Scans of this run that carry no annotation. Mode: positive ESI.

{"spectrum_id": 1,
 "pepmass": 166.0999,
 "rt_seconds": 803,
 "peaks": [[166.0977, 999], [124.0876, 338], [160.9891, 80], [147.0987, 72], [84.0780, 69], [107.0526, 69], [125.0713, 61], [126.0950, 59], [83.0614, 53], [125.0864, 53], [121.0511, 51], [148.0871, 51], [82.9459, 48]]}

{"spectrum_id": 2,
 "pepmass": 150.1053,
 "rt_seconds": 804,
 "peaks": [[150.1072, 999], [80.9488, 217], [116.9720, 153], [111.0829, 126], [121.0743, 112], [83.0596, 85], [121.0332, 82], [109.0745, 71], [123.0965, 54]]}

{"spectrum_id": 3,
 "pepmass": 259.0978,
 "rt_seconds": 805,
 "peaks": [[259.0999, 999], [229.0511, 235], [90.9761, 181], [217.0442, 156], [174.0486, 103], [192.8806, 80], [91.9797, 76], [201.1232, 76], [187.0367, 72], [220.8584, 72], [227.0716, 63], [190.1153, 58], [193.0965, 58], [217.9045, 56]]}

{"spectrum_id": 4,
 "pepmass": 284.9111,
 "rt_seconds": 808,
 "peaks": [[261.8943, 999], [279.9098, 775], [228.8970, 542], [216.9194, 284], [80.9513, 241], [253.9256, 241], [256.8904, 233], [233.9002, 159], [159.0947, 151], [150.1265, 129], [261.0854, 129], [208.8927, 116], [220.8923, 116], [245.7975, 116]]}

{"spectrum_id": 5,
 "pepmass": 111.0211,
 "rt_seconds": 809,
 "peaks": [[97.0094, 999], [106.0162, 488], [88.0052, 215], [109.0189, 153], [98.0048, 86], [100.0114, 80], [111.0212, 75], [78.9982, 69], [107.0009, 56], [93.0021, 51], [108.9537, 27]]}

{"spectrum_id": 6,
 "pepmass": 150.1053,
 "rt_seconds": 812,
 "peaks": [[150.1031, 999], [80.9476, 332], [123.0695, 108], [118.0550, 100], [134.0817, 100], [109.0742, 95], [121.9524, 95], [82.9451, 75], [124.0903, 75], [135.0503, 66]]}

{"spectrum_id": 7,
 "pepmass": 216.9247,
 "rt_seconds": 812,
 "peaks": [[132.0686, 999], [161.1075, 999], [123.0694, 928], [174.9556, 892], [201.1330, 856], [159.0751, 785], [80.9474, 428]]}

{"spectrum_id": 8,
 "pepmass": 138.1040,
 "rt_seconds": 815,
 "peaks": [[138.1028, 999], [122.0905, 137], [120.9740, 134], [80.9494, 128], [97.0403, 83], [97.0779, 66], [98.0798, 63], [116.9760, 45]]}

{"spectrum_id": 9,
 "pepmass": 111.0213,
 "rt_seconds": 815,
 "peaks": [[97.0116, 999], [88.0063, 449], [106.0160, 361], [111.0211, 225], [109.0202, 151], [78.9989, 88], [100.0129, 88], [100.9521, 88], [88.9986, 73], [109.0767, 73], [93.0447, 71], [74.9392, 68], [101.0119, 66], [98.0073, 38]]}

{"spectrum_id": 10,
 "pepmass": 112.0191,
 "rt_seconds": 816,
 "peaks": [[97.0102, 999], [106.0157, 569], [98.0078, 343], [88.0060, 213], [110.0135, 125], [89.0049, 123], [84.9933, 113], [107.0135, 110], [109.8572, 87], [104.9541, 82], [100.9620, 72], [82.0539, 67], [109.0195, 67], [78.9988, 61]]}

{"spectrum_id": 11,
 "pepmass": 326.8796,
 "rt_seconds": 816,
 "peaks": [[158.9645, 999], [261.8954, 577], [90.9768, 437], [263.8911, 434], [279.9048, 253], [233.9050, 241], [211.0829, 192], [284.9158, 170], [302.9184, 158], [286.9741, 132], [281.9135, 124], [272.0482, 117], [239.0580, 113], [159.9727, 106]]}

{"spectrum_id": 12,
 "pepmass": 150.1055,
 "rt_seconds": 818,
 "peaks": [[150.1051, 999], [80.9474, 237], [110.0542, 151], [110.0720, 151], [132.0979, 138], [133.0761, 138], [134.0756, 131], [116.9738, 92], [133.9279, 79]]}

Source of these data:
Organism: Citrus sinensis
MS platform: maXis 4G
Preparation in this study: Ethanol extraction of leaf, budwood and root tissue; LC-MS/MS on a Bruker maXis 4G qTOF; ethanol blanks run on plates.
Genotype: rootstock Swingle
Health: Sick
Material: Budwood
Setting: orchard grove
Disease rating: 3.5
Strain: Hamlin scion
Extract: ethanol
Data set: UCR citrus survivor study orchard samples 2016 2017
